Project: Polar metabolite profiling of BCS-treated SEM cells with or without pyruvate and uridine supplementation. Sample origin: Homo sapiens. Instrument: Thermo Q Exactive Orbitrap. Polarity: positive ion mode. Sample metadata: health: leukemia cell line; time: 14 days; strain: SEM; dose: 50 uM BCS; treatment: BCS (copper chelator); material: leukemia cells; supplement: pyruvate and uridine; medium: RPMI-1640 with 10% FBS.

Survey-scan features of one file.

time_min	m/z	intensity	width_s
1.83	676.294	6.8e5	7
1.83	610.178	6.6e5	9
1.83	742.532	6.6e5	13
1.83	680.472	6.0e5	9
1.85	810.593	3.0e7	13
1.85	808.578	2.4e7	12
1.85	834.595	8.4e6	12
1.85	836.604	7.4e6	12
1.85	832.579	6.9e6	12
1.85	806.562	6.6e6	12
1.85	744.549	4.4e6	13
1.85	796.612	3.7e6	13
1.85	856.575	1.8e6	10
1.85	858.590	1.6e6	10
1.85	860.605	1.3e6	13
1.85	800.608	1.3e6	13
1.85	371.313	1.1e6	7
1.85	780.581	1.0e6	18
1.85	824.609	9.0e5	10
1.85	312.325	8.1e5	10
1.85	804.546	7.9e5	10
1.85	466.173	7.6e5	7
1.85	820.615	7.5e5	12
1.85	822.593	7.2e5	12
1.85	773.616	6.9e5	12
1.85	716.517	6.3e5	12
1.88	786.592	4.8e7	13
1.88	758.560	2.2e7	12
1.88	782.561	1.7e7	12
1.88	442.035	1.7e7	7
1.88	784.576	1.1e7	12
1.88	794.597	4.6e6	13
1.88	772.576	4.2e6	13
1.88	730.532	4.0e6	12
1.88	399.248	3.6e6	9
1.88	474.007	3.6e6	10
1.88	768.580	3.2e6	12
1.88	718.568	3.1e6	10
1.88	780.545	2.8e6	12
1.88	766.565	2.5e6	12
1.88	756.544	2.5e6	12
1.88	87.399	2.4e6	15
1.88	718.531	2.1e6	15
1.88	796.576	1.8e6	13
1.88	84.620	1.7e6	13
1.88	792.582	1.5e6	10
1.88	854.559	1.4e6	9
1.88	830.563	1.3e6	9
1.88	446.991	1.2e6	9
1.88	87.510	1.2e6	12
1.88	798.590	1.1e6	13
1.88	84.284	1.0e6	10
1.88	86.951	7.9e5	10
1.88	755.531	7.0e5	12
1.88	406.998	6.4e5	7
1.88	89.953	6.2e5	9
1.90	760.575	7.8e7	13
1.90	788.607	3.3e7	16
1.90	732.548	2.6e7	13
1.90	746.564	8.3e6	15
1.90	746.600	4.5e6	15
1.90	184.073	4.3e6	16
1.90	774.591	4.2e6	15
1.90	84.508	3.8e6	10
1.90	401.204	2.3e6	10
1.90	421.315	2.0e6	9
1.90	744.585	1.8e6	13
1.90	87.623	1.4e6	13
1.90	81.394	1.3e6	10
1.90	149.052	1.2e6	7
1.90	716.552	1.1e6	12
1.90	87.734	7.1e5	16
1.93	163.075	6.3e7	10
1.93	393.284	4.3e7	9
1.93	343.152	2.7e7	9
1.93	376.257	1.7e7	9
1.93	706.531	6.6e6	12
1.93	434.310	4.2e6	12
1.93	814.624	3.2e6	16
1.93	77.038	2.5e6	6
1.93	352.158	2.3e6	9
1.93	388.210	2.2e6	10
1.93	704.517	1.7e6	10
1.93	327.006	1.3e6	13
1.93	475.086	1.3e6	12
1.93	772.612	1.1e6	16
1.93	470.066	1.1e6	12
1.93	720.546	1.0e6	12
1.93	124.999	9.5e5	15
1.93	352.319	8.5e5	12
1.93	463.363	8.1e5	12
1.93	754.527	7.7e5	13
1.93	453.367	6.5e5	13
1.93	321.241	6.3e5	10
1.95	149.059	2.9e8	10
1.95	315.121	1.2e8	10
1.95	332.148	8.5e7	10
1.95	360.179	1.9e7	12
1.95	105.033	1.3e7	9
1.95	118.065	7.6e6	10
